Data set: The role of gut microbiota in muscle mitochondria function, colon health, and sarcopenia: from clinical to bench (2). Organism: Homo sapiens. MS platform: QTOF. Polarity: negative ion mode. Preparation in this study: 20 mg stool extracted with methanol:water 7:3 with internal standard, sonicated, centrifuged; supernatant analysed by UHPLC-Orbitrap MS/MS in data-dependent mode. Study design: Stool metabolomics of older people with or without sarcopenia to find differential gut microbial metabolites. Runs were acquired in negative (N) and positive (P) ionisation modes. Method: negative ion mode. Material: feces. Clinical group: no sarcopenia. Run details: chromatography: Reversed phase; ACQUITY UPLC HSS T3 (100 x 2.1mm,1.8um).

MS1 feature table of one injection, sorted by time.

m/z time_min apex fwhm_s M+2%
485.306 6.48 5.4e2 22 -
222.830 6.48 3.6e2 19 -
418.211 6.48 3.0e2 2 -
407.279 6.49 6.1e2 16 -
509.346 6.49 5.4e2 12 -
210.999 6.49 2.8e2 4 -
365.196 6.50 1.5e3 10 -
329.232 6.50 7.8e2 6 -
435.283 6.50 3.7e2 5 -
218.876 6.50 3.4e2 13 -
393.228 6.50 3.3e2 5 -
981.016 6.50 2.5e2 3 -
211.946 6.51 3.4e2 12 -
469.314 6.51 3.2e2 6 -
483.251 6.52 4.6e2 5 -
499.299 6.52 3.4e2 3 -
203.832 6.52 3.1e2 14 -
143.108 6.53 1.6e3 36 -
587.217 6.54 3.6e2 10 -
510.311 6.54 3.0e2 6 -
367.211 6.55 6.3e2 25 -
512.326 6.55 3.1e2 7 -
291.160 6.56 1.7e3 3 -
564.316 6.56 5.7e2 3 -
336.145 6.56 5.2e2 3 -
485.219 6.56 3.0e2 5 -
561.308 6.57 5.5e2 5 -
446.290 6.57 4.6e2 2 -
315.181 6.57 4.4e2 3 -
469.225 6.57 3.1e2 2 -
377.197 6.57 2.9e2 9 -
453.247 6.57 2.6e2 7 -
634.217 6.57 5.2e2 3 -
529.213 6.57 5.1e2 2 -
981.015 6.57 3.3e2 3 -
135.896 6.57 2.6e2 4 -
420.228 6.58 1.0e3 4 -
404.276 6.58 8.8e2 3 -
177.092 6.58 8.5e2 3 -
299.165 6.58 4.8e2 2 -
